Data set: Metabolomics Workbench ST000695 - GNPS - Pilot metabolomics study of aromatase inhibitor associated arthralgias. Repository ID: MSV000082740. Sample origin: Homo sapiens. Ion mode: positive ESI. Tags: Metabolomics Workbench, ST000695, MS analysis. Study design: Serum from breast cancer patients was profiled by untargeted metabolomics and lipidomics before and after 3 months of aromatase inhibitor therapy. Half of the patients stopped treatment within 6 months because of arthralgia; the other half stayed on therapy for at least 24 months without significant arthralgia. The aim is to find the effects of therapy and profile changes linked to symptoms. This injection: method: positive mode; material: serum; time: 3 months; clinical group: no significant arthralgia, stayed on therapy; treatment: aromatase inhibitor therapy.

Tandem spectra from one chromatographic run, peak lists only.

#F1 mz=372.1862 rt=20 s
# peak_mz  int
355.1748  33
355.1380  999
355.0930  58
337.1571  129
309.1364  462
295.1973  60
279.1378  117
279.1199  132
235.1088  228
223.1030  26
207.1100  158
191.0776  218
147.0533  127
133.0806  40
121.0765  58
119.0649  77
103.0341  409
89.0532  66
59.0484  40

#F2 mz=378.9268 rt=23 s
# peak_mz  int
378.9212  125
340.9973  104
318.8870  220
297.0689  46
296.9911  41
296.9291  69
296.8727  262
296.8562  161
280.8906  210
272.7890  258
270.8036  119
262.9230  582
260.9510  65
260.9282  999
244.9545  59
238.8801  421
236.8839  409
222.9950  80
218.9472  59
214.9684  117
214.8333  35
212.9638  35
203.0518  57
198.8917  132
198.8574  196
186.9968  55
138.9345  47
136.9388  47
120.9695  144
116.8901  368
114.8937  243
112.8968  356
98.9182  429
96.9215  526
80.9526  36
80.9477  112

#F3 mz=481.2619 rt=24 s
# peak_mz  int
420.9930  20
398.9218  91
382.9487  128
316.9201  762
300.9459  765
284.9731  73
234.9174  188
218.9430  707
202.9681  62
136.9403  999
120.9674  24

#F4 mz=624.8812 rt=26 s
# peak_mz  int
578.9072  210
572.8381  167
570.8258  334
562.9272  290
542.8873  386
526.9032  155
526.7477  584
496.8899  506
480.9302  536
474.8457  266
464.9507  226
460.8752  337
458.8735  187
456.8954  336
414.8886  213
384.9250  257
348.9486  196
332.8946  191
318.9119  203
316.9205  999
302.9425  304
300.9449  640
296.8751  370
294.8723  285
292.8745  438
280.8963  307
278.8933  233
276.8982  160
270.8233  172
234.9137  449
218.9393  332
202.9660  187
138.9408  175
136.9407  579
114.8925  362
112.8958  300

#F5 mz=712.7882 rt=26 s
# peak_mz  int
712.7834  544
682.3938  63
614.8444  360
612.9864  60
612.8379  299
556.8757  114
554.8444  171
548.9857  57
548.9622  198
548.9419  999
548.7939  57
532.8223  279
532.7946  167
516.8795  220
466.9491  157
450.7954  257
448.9684  410
448.8120  154
434.8293  353
430.8644  150
418.8968  148
384.9412  285
324.9084  174
318.9117  345
316.9190  344
302.9382  126
300.9505  162
294.8732  291
292.8725  688
284.9751  82
278.8928  262
234.9141  111
220.9452  144
218.9400  215
210.8602  105
114.8951  181

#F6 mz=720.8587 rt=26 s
# peak_mz  int
720.8564  999
638.8733  476
622.8892  321
564.9258  387
562.9252  122
556.8696  243
556.8467  101
540.9295  120
540.8839  259
538.8882  438
524.8982  118
480.9369  56
464.9444  37
458.8797  661
456.9180  37
456.8970  110
442.9175  252
442.7378  72
398.9196  68
392.9003  34
318.9249  122
316.9279  183
302.9456  89
300.9447  535
294.8732  511
292.8820  279
278.9220  57
278.9064  415
278.8826  57
276.9041  214
220.9483  76
218.9406  279
136.9442  150
114.8934  92
112.8941  124

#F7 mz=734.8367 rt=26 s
# peak_mz  int
734.8459  999
652.8345  40
636.8602  286
636.8346  59
582.4543  38
578.9201  57
578.9001  151
578.8695  132
570.8387  355
562.9101  130
554.8585  664
538.8732  118
488.8248  52
480.9287  69
480.9200  125
472.9869  68
472.8704  131
472.8536  150
456.8804  343
440.9134  115
398.9152  109
390.8503  92
374.8741  45
332.8978  71
316.9194  248
308.8449  41
302.9443  54
300.9460  277
292.8773  669
276.9041  224
234.9141  108
220.9336  35
218.9508  75
210.8654  45
136.9377  162
112.8954  191

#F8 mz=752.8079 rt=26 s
# peak_mz  int
752.8110  999
711.4099  46
703.4202  69
670.8373  67
654.8482  77
654.8380  44
654.8205  109
588.8123  272
572.8629  103
572.8327  238
572.8152  62
571.8336  62
570.8296  93
556.8582  194
556.8234  82
490.8239  57
474.8717  56
474.8503  235
472.8366  131
464.9672  75
458.8715  148
416.9017  88
398.9188  69
392.9582  77
392.9381  86
392.9070  180
316.9211  248
310.8477  194
308.8548  121
294.8715  310
292.8717  247
276.9035  43
234.9182  137
218.9396  77
136.9392  49
112.8937  119

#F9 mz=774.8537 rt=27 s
# peak_mz  int
774.8561  999
725.4351  19
725.4044  18
714.8176  21
676.8830  335
610.8620  42
610.8351  32
594.8765  644
578.9005  398
512.8721  97
496.8995  540
480.9250  283
414.8976  186
398.9221  196
332.8951  110
316.9201  729
300.9489  225
234.9160  217
218.9434  214
136.9401  121

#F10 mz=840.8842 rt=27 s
# peak_mz  int
840.8837  999
824.9102  26
791.4779  34
758.9011  56
758.8610  15
742.9039  323
676.8777  119
660.9016  385
644.9308  167
594.9046  14
594.8633  23
578.9016  285
562.9778  11
562.9272  472
562.7725  11
546.9514  54
512.8716  21
496.9002  150
488.8240  12
480.9261  446
464.9570  195
464.7812  11
448.9720  19
414.9035  46
398.9224  131
382.9496  97
366.9739  11
332.8911  59
316.9217  420
300.9467  347
292.8825  10
284.9712  59
234.9192  61
218.9441  140
202.9687  21
136.9406  67

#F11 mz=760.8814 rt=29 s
# peak_mz  int
760.8907  999
730.8005  67
711.9128  66
711.4064  528
700.8479  262
700.8154  458
662.9088  255
662.7598  127
660.9133  381
602.8500  178
562.9119  176
504.8903  167
498.9129  110
496.8864  165
482.9499  109
482.9282  217
466.9688  107
464.9474  160
422.8822  102
384.9485  49
382.9547  48
340.8873  457
332.9029  135
318.9218  309
318.9120  662
316.9202  308
302.9456  409
302.9000  86
300.9565  129
300.9430  254
234.9231  76
220.9471  147
218.9416  128
176.8728  66
136.9490  58
136.9382  87

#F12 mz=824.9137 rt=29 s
# peak_mz  int
824.9124  940
759.4636  289
734.9230  213
726.9482  565
726.7734  71
660.9026  202
644.9586  199
644.9274  133
644.9065  299
578.8801  441
562.9201  306
546.9603  796
480.9185  258
464.9432  508
446.7693  55
438.1942  110
382.9450  410
316.9243  466
300.9468  999
218.9462  349
136.9374  153
89.0657  74

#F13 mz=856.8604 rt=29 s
# peak_mz  int
856.8580  999
807.9798  94
807.4801  634
758.8901  250
676.8806  215
660.9299  170
660.8918  42
594.8824  202
578.9101  545
496.9132  184
496.9022  111
480.9298  218
469.1519  72
425.1294  136
398.9313  198
316.9368  118
316.9160  44
300.9401  86
218.9451  24

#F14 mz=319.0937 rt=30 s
# peak_mz  int
319.0938  999
274.9121  112
258.9878  23
236.9153  201
234.9094  7
220.9415  217
220.8971  28
218.9453  61
176.9274  31
176.8693  25
160.9011  18
138.9377  348
136.9412  304
94.9304  125

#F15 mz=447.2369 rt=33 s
# peak_mz  int
447.2353  999
430.2076  29
430.1813  36
411.2919  21
297.1337  30
283.0512  47
267.0822  11
237.0305  21
225.1141  21
222.9552  21
195.0346  11
194.1196  10
133.0645  12
119.0849  41
60.0646  24
59.0623  137

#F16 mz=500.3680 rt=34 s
# peak_mz  int
491.8533  71
483.3860  35
483.3524  999
465.3531  52
465.1476  69
447.3551  164
447.3393  34
429.3336  66
425.1394  83
418.0225  49
387.1890  37
387.1696  63
378.0110  47
291.2141  46
233.1801  37
233.1704  106
217.1802  47
203.1581  126
191.1296  33
175.1303  124
147.1010  49
145.1205  48
131.1072  28
121.0675  96
117.0920  104
115.1123  34
105.0712  25
103.0768  41
101.0993  65
89.0625  76
86.0965  22
59.0515  86

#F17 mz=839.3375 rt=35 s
# peak_mz  int
839.3404  119
453.1681  999
425.1367  284

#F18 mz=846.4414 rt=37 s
# peak_mz  int
846.4411  148
432.2375  397
415.2104  999
281.1381  71
135.0805  31
119.0858  112

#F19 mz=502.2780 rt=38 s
# peak_mz  int
502.2792  999
485.3529  44
415.2099  219
135.0808  41
119.0874  82
88.0776  178

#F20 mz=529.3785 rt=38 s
# peak_mz  int
529.3781  999
520.8681  112
469.1371  142
455.1885  105
454.1699  70
416.2273  334
415.2108  100
349.2655  31
282.1305  55
203.1626  23
133.0892  76
120.0827  108
119.0884  54
87.0494  61

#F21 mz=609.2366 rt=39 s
# peak_mz  int
609.2398  387
195.0361  999
116.9678  66

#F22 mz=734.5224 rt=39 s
# peak_mz  int
734.5216  999
717.4967  15
612.1507  15
454.1932  57
454.1682  156
453.1717  143
438.1985  56
437.2074  65
432.2429  87
415.2410  12
415.2192  55
415.1982  24
320.2161  21
320.1676  16
260.1347  19
219.1646  13
205.1398  17
203.1737  17
159.1369  23
131.1033  17

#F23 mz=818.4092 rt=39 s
# peak_mz  int
818.4064  165
432.2369  486
415.2114  999
404.2091  133
387.1805  241
281.1383  51
267.1202  21
135.0809  29
119.0854  98

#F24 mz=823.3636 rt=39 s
# peak_mz  int
823.3741  118
453.1687  65
437.1937  999
415.2036  23
409.1634  242

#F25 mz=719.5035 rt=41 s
# peak_mz  int
719.5071  999
702.3539  35
479.1166  58
454.1509  85
453.1678  977
437.1970  222
432.2417  104
417.2153  82
416.8606  41
416.2134  142
415.2161  129
305.2149  35
288.1449  102
286.1526  112
119.0856  80
115.1149  21
103.0790  20
101.0969  20
89.0618  72

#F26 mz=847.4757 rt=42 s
# peak_mz  int
433.2431  396
432.2387  402
416.2165  951
415.2123  999
282.1428  30
281.1394  70
135.0804  39
120.0893  35
119.0860  145

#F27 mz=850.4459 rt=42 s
# peak_mz  int
850.4500  453
847.8651  21
833.5867  78
454.1697  33
453.1516  30
439.2769  31
438.2000  22
437.1971  85
436.2477  168
436.2100  25
435.2445  421
434.2432  536
433.2412  364
432.2386  202
419.2217  275
418.2203  580
417.2187  999
416.2167  900
415.8958  24
415.2132  386
398.1989  46
284.1455  31
283.1454  73
282.1427  79
281.1402  58
203.1615  30
189.1493  27
159.1402  42
145.1186  26
135.0818  39
133.0861  30
121.0932  27
120.0898  101
119.0842  182

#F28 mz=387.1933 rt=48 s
# peak_mz  int
387.1965  910
370.1880  348
331.1326  999
314.1264  235
313.1237  104
275.0684  130
258.0578  27
243.0824  21
231.0800  51
227.0474  26
175.0172  386
83.0523  30

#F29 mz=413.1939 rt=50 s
# peak_mz  int
396.3017  316
395.3046  118
293.1959  68
293.0072  317
284.1763  33
279.1343  66
279.1180  490
263.1285  96
232.9829  197
161.1188  50
133.0833  137
133.0655  999
119.0848  270
59.0573  46
57.0716  60

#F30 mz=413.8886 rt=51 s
# peak_mz  int
397.2048  999
396.3055  262
279.1255  147
263.1236  558
250.9985  35
149.0941  27
135.0807  102
133.0619  367
129.0533  125
119.0841  859
117.0628  71
91.0571  63

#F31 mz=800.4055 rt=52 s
# peak_mz  int
800.4137  159
432.2393  268
415.2121  999
386.2108  282
369.1820  479
313.1180  108
281.1397  69
135.0815  35
119.0864  100

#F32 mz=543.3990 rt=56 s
# peak_mz  int
543.4001  999
541.3860  17
534.8871  234
526.2031  16
526.1832  128
526.1677  54
525.3210  41
490.1369  24
487.1041  280
487.0688  39
483.1894  16
483.1697  60
470.1175  200
469.1361  50
437.1916  489
393.2840  21
356.0623  13
328.2241  26
217.1788  21
205.1447  15
203.1649  99
185.0704  51
184.0734  255
177.1130  19
159.1402  31
147.0997  60
145.1171  36
133.0853  16
129.1017  28
125.0022  20
117.0895  19
103.0760  29
101.0969  24
101.0582  14
89.0569  22
59.0566  45

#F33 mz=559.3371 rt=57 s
# peak_mz  int
559.3355  999
550.8912  26
550.3896  6
542.3956  155
503.1596  105
499.3267  11
499.2124  62
499.1201  6
498.9435  6
453.1855  5
453.1539  45
416.2551  21
415.2620  9
365.1208  32
259.2283  12
229.0516  12
221.1360  15
177.1154  6
175.1352  13
146.0860  12
133.0858  23
131.0708  6
129.0934  9
115.1092  16
89.0596  39
59.0625  89

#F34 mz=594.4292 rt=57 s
# peak_mz  int
594.4313  999
585.9149  193
577.2795  29
534.1498  10
467.1494  10
454.3384  19
453.1644  14
412.3171  14
349.2668  8
323.2064  28
321.7390  8
285.7225  11
263.1972  11
263.1869  7
249.1663  18
219.1665  10
217.1820  10
208.1564  13
203.1755  6
203.1610  26
196.0401  51
195.0359  86
191.1255  15
189.1484  9
173.1508  10
161.1134  11
159.1428  23
147.1014  37
145.1250  35
133.0878  9
131.1048  13
115.1119  7
89.0651  36
81.0708  8
59.0520  43
57.0685  12

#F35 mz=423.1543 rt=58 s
# peak_mz  int
423.1589  999
406.1874  18
406.1637  158
350.0998  180
349.0954  20
349.0797  11
294.0400  10
293.0286  8
176.0198  16
175.0133  16

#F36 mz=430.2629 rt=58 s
# peak_mz  int
413.3267  93
413.1961  538
412.2098  23
395.2122  34
395.1855  91
385.2111  34
385.1952  191
279.1239  293
263.1316  122
251.1278  999
245.1145  36
233.1194  52
151.0804  21
135.0824  27
133.0650  935
119.0885  81
111.0438  45
59.0628  55

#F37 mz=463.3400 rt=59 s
# peak_mz  int
463.3450  999
422.1968  239
422.1808  239
418.2246  79
418.2029  158
195.0360  162
135.0766  45
120.0850  85
119.0856  42
115.1127  83
89.0582  73
59.0728  178
59.0628  914

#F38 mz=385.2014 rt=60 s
# peak_mz  int
385.2008  109
367.2063  44
332.2766  21
251.1306  537
233.1196  35
171.1186  30
133.0651  999
119.0824  31
105.0706  26

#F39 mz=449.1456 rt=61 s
# peak_mz  int
449.1501  999
440.3251  139
393.0864  656
344.1741  21
337.0237  343
260.9917  80
159.1375  25
147.1191  28
145.1237  17
133.0692  19
133.0055  13
57.0724  16

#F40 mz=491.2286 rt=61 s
# peak_mz  int
491.2289  999
388.1972  46
371.2136  45
195.0367  55
59.0638  242
